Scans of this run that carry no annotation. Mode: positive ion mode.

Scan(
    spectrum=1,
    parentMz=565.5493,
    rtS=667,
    ions=[(119.087,3),(125.015,3),(181.081,3),(207.113,3),(227.056,3),(251.204,3),(267.112,3),(281.208,5),(281.291,6),(282.279,100),(283.281,19),(284.284,5),(299.304,18),(300.306,7),(303.067,3),(308.293,4),(309.326,22),(309.936,4),(310.310,83),(311.320,20),(312.312,4),(327.334,12),(328.342,4),(356.205,3),(359.916,4),(477.214,4),(563.128,3)]
)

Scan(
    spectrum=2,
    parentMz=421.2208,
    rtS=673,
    ions=[(146.980,34),(148.983,9),(149.025,7),(150.092,8),(164.989,12),(168.032,7),(196.131,8),(221.053,29),(222.054,6),(226.108,6),(248.069,6),(266.170,7),(277.118,5),(281.178,5),(282.129,9),(291.168,11),(309.124,8),(321.141,100),(322.163,8),(322.203,7),(327.001,7),(329.311,6),(333.141,13),(336.248,10),(337.238,8),(347.174,8),(363.161,6),(367.199,6),(374.178,6),(376.162,9),(377.224,6),(382.297,6),(384.287,7),(386.299,5),(402.311,6),(404.268,6)]
)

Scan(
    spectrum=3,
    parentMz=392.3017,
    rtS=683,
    ions=[(109.063,34),(119.020,23),(120.002,22),(123.015,25),(150.018,24),(201.126,28),(201.163,23),(205.049,22),(207.100,23),(207.168,27),(228.039,22),(231.155,23),(237.074,26),(245.241,21),(250.178,100),(251.178,43),(252.129,27),(264.204,56),(267.991,33),(279.131,40),(301.078,25),(317.189,23),(322.285,21),(346.197,22),(354.224,28),(375.303,85),(390.297,74)]
)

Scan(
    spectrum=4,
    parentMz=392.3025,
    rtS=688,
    ions=[(138.135,66),(167.108,57),(223.184,79),(226.990,65),(236.095,73),(237.103,52),(250.177,58),(251.196,52),(253.100,61),(269.228,52),(270.113,52),(291.094,62),(295.183,59),(303.297,62),(309.121,65),(316.189,58),(328.320,64),(333.176,55),(337.118,58),(375.290,88),(390.300,100)]
)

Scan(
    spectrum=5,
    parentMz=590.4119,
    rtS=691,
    ions=[(109.068,4),(121.066,6),(133.083,9),(134.087,5),(140.068,3),(147.083,4),(163.106,4),(164.088,5),(165.092,6),(177.118,6),(191.108,4),(209.115,4),(235.127,5),(247.206,35),(248.207,12),(291.228,15),(292.233,17),(305.243,3),(308.304,6),(310.312,14),(322.309,4),(327.339,3),(333.286,4),(553.486,5),(573.397,5),(587.437,4),(587.546,100),(588.550,39),(588.627,5)]
)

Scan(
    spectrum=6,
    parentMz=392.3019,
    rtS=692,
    ions=[(95.087,19),(101.063,19),(107.043,15),(109.104,18),(122.058,13),(135.121,13),(149.022,13),(151.074,13),(153.044,21),(157.087,23),(162.093,19),(195.148,14),(197.159,17),(219.100,13),(225.039,13),(227.199,14),(311.146,13),(335.048,13),(348.219,19),(350.215,13),(368.260,14),(390.248,15),(390.293,100)]
)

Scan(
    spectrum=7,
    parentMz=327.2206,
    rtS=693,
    ions=[(147.119,4),(151.073,4),(165.125,4),(181.101,4),(191.148,4),(230.996,4),(263.200,3),(267.120,4),(272.207,5),(281.192,4),(286.110,4),(319.395,4),(322.755,4),(325.211,100)]
)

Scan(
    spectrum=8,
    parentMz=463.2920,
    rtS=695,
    ions=[(110.069,13),(149.057,10),(174.074,12),(207.023,10),(209.012,10),(211.025,33),(211.084,18),(212.028,35),(223.063,45),(225.043,76),(227.021,65),(228.000,10),(228.020,18),(228.182,10),(229.007,16),(229.026,14),(235.162,14),(246.029,17),(251.165,12),(253.111,12),(281.052,29),(282.168,11),(285.012,17),(288.132,18),(289.159,12),(299.062,100),(300.056,26),(302.064,12),(341.028,11),(362.267,10),(363.297,13),(365.241,11),(391.227,13),(395.335,18),(418.184,17),(420.181,12)]
)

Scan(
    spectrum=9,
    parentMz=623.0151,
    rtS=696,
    ions=[(245.931,4),(269.935,4),(287.949,4),(289.940,6),(291.938,4),(329.959,6),(331.954,10),(351.968,4),(353.951,5),(373.960,5),(393.971,24),(411.987,4),(413.978,13),(415.975,16),(416.963,4),(455.987,15),(457.977,6),(475.993,20),(477.988,30),(478.971,5),(540.006,100),(541.004,10),(558.017,32),(559.017,5)]
)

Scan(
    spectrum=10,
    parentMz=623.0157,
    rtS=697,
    ions=[(123.040,5),(204.969,4),(208.961,4),(265.940,4),(269.939,4),(287.945,6),(289.941,5),(290.927,6),(291.938,6),(329.955,5),(331.955,13),(349.963,4),(351.956,5),(352.952,5),(353.953,10),(371.973,4),(373.964,6),(391.964,5),(393.969,26),(395.970,5),(411.979,5),(413.974,13),(415.973,9),(455.986,20),(457.986,5),(475.993,30),(477.990,38),(478.988,6),(519.999,8),(540.005,100),(541.008,13),(558.013,30),(602.018,4)]
)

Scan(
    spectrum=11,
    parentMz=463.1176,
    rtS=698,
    ions=[(111.083,3),(128.072,4),(149.041,3),(167.055,11),(167.153,4),(168.054,4),(197.077,3),(207.029,7),(209.010,4),(211.029,5),(223.064,71),(224.065,5),(225.043,100),(226.041,25),(227.025,20),(243.056,4),(245.032,4),(248.075,4),(266.997,8),(280.157,4),(281.050,27),(282.047,5),(283.032,11),(284.031,3),(285.011,9),(286.010,3),(297.080,7),(299.061,91),(300.060,35),(301.059,20),(302.059,5),(355.068,9),(359.037,4),(418.192,5),(420.177,4),(461.377,4)]
)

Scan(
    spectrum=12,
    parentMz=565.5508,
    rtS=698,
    ions=[(281.294,11),(282.278,85),(283.283,17),(299.307,18),(300.308,7),(309.327,15),(310.309,100),(311.314,12),(312.318,4),(327.337,18),(328.338,5)]
)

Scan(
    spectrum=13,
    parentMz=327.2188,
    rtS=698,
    ions=[(111.041,4),(119.084,3),(147.012,5),(147.079,4),(147.120,5),(148.079,3),(161.073,3),(164.072,3),(165.096,4),(187.108,6),(189.097,4),(195.097,3),(197.120,8),(213.089,4),(223.098,3),(226.127,4),(241.133,3),(244.141,3),(245.239,4),(254.201,4),(256.142,5),(282.176,6),(310.318,4),(325.214,100)]
)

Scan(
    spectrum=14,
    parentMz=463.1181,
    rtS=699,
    ions=[(109.069,5),(150.051,5),(163.145,5),(167.053,12),(172.123,5),(193.016,12),(207.034,7),(209.013,6),(211.030,8),(220.165,5),(223.062,56),(225.042,68),(226.037,21),(227.020,28),(228.027,9),(229.007,8),(237.111,5),(243.049,5),(248.011,5),(265.026,5),(281.052,14),(282.051,9),(283.030,7),(285.009,18),(299.059,100),(300.057,22),(301.055,6),(303.016,5),(333.232,6),(337.156,6),(355.065,6),(356.076,7),(417.312,5),(418.185,10),(420.181,7),(461.318,6)]
)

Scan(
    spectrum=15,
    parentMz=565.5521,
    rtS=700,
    ions=[(281.295,15),(282.278,100),(283.283,21),(299.303,20),(300.306,3),(309.327,20),(310.310,100),(311.309,18),(327.338,19)]
)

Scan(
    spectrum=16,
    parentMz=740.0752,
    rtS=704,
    ions=[(111.047,24),(132.069,18),(155.073,30),(160.071,19),(182.019,21),(185.075,25),(186.081,30),(192.114,23),(195.095,21),(202.074,28),(209.078,23),(215.991,21),(224.121,17),(242.135,100),(246.070,23),(265.172,19),(277.077,19),(285.065,19),(303.093,20),(339.134,21),(365.228,19),(390.300,95),(391.291,22),(392.310,35),(396.088,18),(413.131,26),(419.183,20),(423.270,18),(427.210,18),(439.069,23),(443.197,20),(469.318,20),(498.332,18),(554.008,26),(737.497,27),(738.330,19)]
)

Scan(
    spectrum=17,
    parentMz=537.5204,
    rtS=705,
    ions=[(281.296,17),(282.279,100),(283.283,21),(284.287,3),(299.306,18),(300.309,4),(310.307,5),(461.280,3),(537.522,3)]
)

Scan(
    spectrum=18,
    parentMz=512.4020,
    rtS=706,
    ions=[(103.134,8),(113.061,7),(115.078,9),(123.038,6),(123.128,10),(133.090,8),(135.085,6),(147.040,9),(147.117,12),(151.074,7),(151.098,8),(162.100,8),(175.148,6),(177.111,17),(181.081,6),(191.060,6),(209.076,11),(226.215,23),(226.983,7),(232.059,8),(236.966,8),(252.124,6),(254.247,100),(255.257,36),(256.238,8),(271.282,6),(282.279,51),(283.283,21),(303.220,9),(311.318,9),(327.199,13),(355.229,6),(374.311,12),(465.206,8),(503.189,6),(509.275,8)]
)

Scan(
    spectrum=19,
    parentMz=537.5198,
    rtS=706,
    ions=[(254.245,7),(281.294,24),(282.278,100),(283.282,17),(299.304,9),(310.310,4)]
)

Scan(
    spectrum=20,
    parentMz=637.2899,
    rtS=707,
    ions=[(189.168,3),(209.081,3),(211.096,3),(239.047,6),(266.168,3),(327.226,3),(335.216,5),(337.022,42),(338.029,7),(391.303,3),(393.084,42),(394.085,11),(469.119,12),(470.117,8),(525.177,49),(526.186,12),(527.193,4),(581.242,100),(582.241,32),(583.253,4),(635.124,7),(635.418,5),(635.483,7)]
)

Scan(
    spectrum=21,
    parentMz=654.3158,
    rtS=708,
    ions=[(147.119,3),(239.049,4),(337.021,17),(393.084,25),(469.117,4),(525.181,44),(526.186,4),(581.241,100),(582.248,31),(583.247,14),(637.303,76),(638.308,31),(639.309,3)]
)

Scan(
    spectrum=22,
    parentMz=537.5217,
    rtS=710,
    ions=[(254.250,5),(255.249,4),(281.294,19),(282.278,100),(283.282,18),(284.289,5),(299.305,18),(300.307,4),(310.314,6),(485.306,4)]
)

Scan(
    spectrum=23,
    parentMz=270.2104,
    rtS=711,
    ions=[(98.062,4),(108.080,5),(123.075,5),(126.918,4),(135.059,4),(137.058,5),(139.120,4),(139.853,5),(140.073,5),(140.106,26),(150.092,5),(167.083,4),(167.116,27),(168.102,46),(169.090,11),(173.132,4),(174.099,4),(179.121,8),(187.107,4),(188.993,4),(199.112,6),(206.110,4),(207.146,26),(208.116,4),(212.124,4),(213.124,6),(215.122,5),(224.127,17),(225.160,100),(226.149,23),(227.154,7),(228.143,6),(228.231,37),(229.158,5),(229.230,4),(268.129,4)]
)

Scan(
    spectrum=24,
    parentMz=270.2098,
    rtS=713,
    ions=[(109.101,3),(112.079,5),(116.102,4),(121.105,5),(123.067,4),(126.091,13),(126.124,5),(138.102,3),(139.124,5),(140.107,8),(145.104,6),(149.132,4),(150.089,3),(167.119,25),(168.101,56),(169.093,6),(170.110,5),(179.115,9),(191.122,4),(192.976,5),(197.169,3),(207.150,25),(211.111,3),(213.139,4),(218.137,4),(224.123,7),(225.159,100),(226.159,23),(227.147,7),(228.235,13),(254.169,5),(255.157,5),(268.300,4)]
)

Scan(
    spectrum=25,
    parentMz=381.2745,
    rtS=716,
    ions=[(123.125,11),(124.972,10),(126.092,13),(137.043,9),(153.053,10),(157.140,10),(178.086,20),(193.081,15),(205.193,10),(213.108,10),(221.193,9),(225.163,22),(234.115,59),(235.173,11),(236.124,17),(237.222,10),(263.171,14),(264.175,11),(265.155,15),(279.168,18),(291.168,91),(291.307,10),(292.172,26),(293.178,11),(295.204,12),(302.292,14),(308.190,13),(310.134,11),(319.299,19),(322.221,10),(323.335,9),(335.208,12),(336.229,100),(343.228,21),(347.292,45),(379.270,15)]
)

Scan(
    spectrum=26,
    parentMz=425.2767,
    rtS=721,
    ions=[(107.085,59),(123.080,28),(131.006,27),(149.021,27),(161.131,40),(164.117,31),(165.133,33),(171.121,31),(183.060,31),(190.117,29),(195.100,27),(218.119,33),(221.076,28),(221.112,36),(224.134,31),(225.171,28),(237.131,33),(243.175,63),(264.138,32),(270.139,28),(290.135,28),(291.169,28),(295.152,31),(315.124,35),(322.273,35),(324.231,33),(333.123,55),(339.239,31),(362.386,33),(365.195,58),(365.265,100),(382.241,29),(398.272,33),(407.301,37),(410.279,49),(423.375,37)]
)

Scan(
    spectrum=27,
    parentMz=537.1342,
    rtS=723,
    ions=[(281.293,17),(282.279,100),(283.284,23),(285.013,3),(299.304,10),(355.066,5)]
)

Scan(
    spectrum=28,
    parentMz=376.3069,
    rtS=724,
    ions=[(95.049,40),(99.043,26),(107.088,42),(124.085,34),(154.046,27),(179.120,26),(182.115,24),(196.106,26),(251.198,25),(255.221,38),(278.124,26),(317.212,24),(374.301,100)]
)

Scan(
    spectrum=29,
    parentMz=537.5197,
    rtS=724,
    ions=[(254.247,4),(281.293,20),(282.279,100),(283.281,19),(284.284,4),(299.304,17),(300.308,3),(310.307,4)]
)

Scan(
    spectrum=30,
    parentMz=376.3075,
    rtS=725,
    ions=[(107.083,17),(117.067,17),(135.121,19),(146.097,16),(147.007,15),(153.015,22),(153.088,23),(175.074,20),(191.114,16),(195.122,15),(200.072,16),(211.094,18),(223.090,17),(233.112,25),(249.030,17),(263.162,21),(268.174,21),(298.139,18),(307.254,16),(313.191,22),(319.194,24),(361.231,15),(374.305,100)]
)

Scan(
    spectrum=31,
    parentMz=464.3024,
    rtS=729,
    ions=[(137.061,5),(158.094,7),(161.097,4),(175.112,5),(211.027,10),(217.157,11),(227.010,9),(235.148,6),(239.145,6),(277.134,7),(278.152,25),(279.163,5),(292.166,7),(293.179,15),(295.150,5),(319.193,13),(320.160,21),(320.195,10),(321.168,6),(325.167,8),(334.213,12),(334.247,5),(335.221,18),(336.225,11),(351.173,5),(352.191,100),(353.196,15),(354.200,7),(361.231,5),(362.244,14),(367.220,5),(377.262,10),(408.207,7),(408.254,36),(409.256,12),(449.279,7)]
)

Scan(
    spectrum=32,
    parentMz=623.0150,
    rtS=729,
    ions=[(125.988,5),(245.936,5),(269.931,4),(287.947,5),(289.944,8),(331.954,20),(332.947,4),(349.965,4),(352.942,6),(353.959,10),(373.964,8),(391.977,8),(393.969,18),(394.967,4),(413.979,24),(415.972,27),(455.987,23),(457.985,8),(475.993,18),(477.985,35),(478.993,6),(540.006,100),(541.006,12),(558.014,31),(559.023,7),(602.022,5),(605.491,10),(619.437,10),(620.445,5),(621.411,5)]
)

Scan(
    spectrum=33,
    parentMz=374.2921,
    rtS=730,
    ions=[(118.069,100),(137.133,52),(141.095,72),(169.084,58),(177.058,75),(219.068,50),(230.979,55),(251.119,80),(275.004,53),(282.005,65),(286.006,50),(311.265,65),(317.212,61),(319.216,64),(338.322,49),(342.863,70),(372.189,69),(372.277,74)]
)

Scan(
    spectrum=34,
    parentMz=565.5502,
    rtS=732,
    ions=[(123.042,4),(164.083,3),(181.087,5),(181.142,4),(193.100,3),(201.168,3),(211.093,4),(217.113,4),(247.127,3),(251.142,4),(281.296,17),(282.277,86),(282.324,3),(283.191,4),(283.284,26),(299.302,21),(303.237,5),(309.322,21),(310.310,100),(311.314,28),(327.334,20),(328.338,8),(369.159,3),(420.327,3),(475.372,5),(477.214,3),(478.219,3),(490.385,3),(507.260,5),(523.332,3),(547.547,4),(562.308,4),(563.270,4),(563.351,5)]
)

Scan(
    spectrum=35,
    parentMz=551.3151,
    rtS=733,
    ions=[(138.128,12),(180.112,9),(196.100,12),(209.076,9),(221.140,9),(223.063,23),(225.036,11),(226.176,9),(227.179,10),(229.044,16),(255.229,11),(267.004,10),(267.110,9),(267.277,12),(268.265,10),(281.299,10),(282.277,100),(283.282,20),(285.003,19),(296.296,98),(297.296,32),(299.058,13),(309.328,17),(310.315,31),(311.322,18),(339.197,12),(343.220,11),(351.118,10),(355.067,25),(423.250,22),(495.261,10),(506.234,9),(507.341,16),(548.432,12),(549.335,12),(549.376,17)]
)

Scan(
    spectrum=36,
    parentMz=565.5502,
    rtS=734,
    ions=[(101.068,3),(131.007,6),(193.094,3),(197.086,4),(251.128,4),(281.137,3),(281.295,13),(282.279,84),(283.282,25),(299.305,14),(308.290,4),(309.330,19),(310.310,100),(311.311,16),(327.336,15),(477.204,4),(562.533,5)]
)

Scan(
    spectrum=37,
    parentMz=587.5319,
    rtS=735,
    ions=[(100.055,60),(102.090,70),(122.064,54),(123.042,66),(171.167,49),(174.974,58),(177.111,59),(186.977,54),(191.140,53),(192.115,54),(212.097,61),(236.102,52),(251.116,63),(253.128,68),(268.118,46),(284.268,68),(287.149,80),(295.109,60),(301.138,47),(305.243,58),(310.315,58),(322.110,51),(334.272,56),(341.118,55),(348.299,49),(351.233,46),(355.174,46),(374.296,75),(441.242,60),(528.448,56),(531.426,49),(583.892,60),(584.407,64),(585.275,58),(585.481,90),(585.548,100)]
)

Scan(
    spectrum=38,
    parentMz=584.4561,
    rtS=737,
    ions=[(111.080,21),(133.082,30),(134.102,18),(148.031,21),(149.107,17),(169.047,16),(175.093,16),(177.109,25),(180.061,26),(181.088,18),(197.080,33),(203.089,23),(212.168,19),(235.134,15),(239.058,16),(253.101,21),(259.135,19),(282.277,100),(283.116,18),(283.279,34),(296.115,19),(320.291,18),(321.131,39),(321.284,22),(327.345,16),(337.154,21),(339.137,30),(357.152,28),(359.183,18),(371.223,21),(376.300,15),(455.227,22),(537.533,27),(538.541,17),(582.365,29),(582.866,41)]
)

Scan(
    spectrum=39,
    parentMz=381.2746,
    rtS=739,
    ions=[(112.074,12),(126.095,26),(133.092,12),(137.137,9),(148.102,12),(157.132,10),(164.065,11),(165.082,11),(166.081,10),(171.008,12),(178.124,14),(182.157,11),(209.068,10),(221.112,9),(225.155,20),(234.107,30),(236.130,15),(250.139,9),(251.121,20),(252.235,10),(253.109,9),(279.173,21),(280.196,12),(291.171,82),(292.189,18),(293.134,9),(318.239,9),(321.136,10),(322.211,10),(334.305,9),(336.225,100),(336.327,15),(337.229,42),(364.317,9),(379.217,14),(379.266,15)]
)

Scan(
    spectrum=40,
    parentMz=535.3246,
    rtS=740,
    ions=[(281.293,13),(282.279,100),(283.281,12),(299.306,10),(300.309,4),(310.311,5)]
)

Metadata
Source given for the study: Colostethus panamansis
Acquired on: maXis
Setting: ventral skin
Medium: R2A broth
Extract: ethyl acetate
Title: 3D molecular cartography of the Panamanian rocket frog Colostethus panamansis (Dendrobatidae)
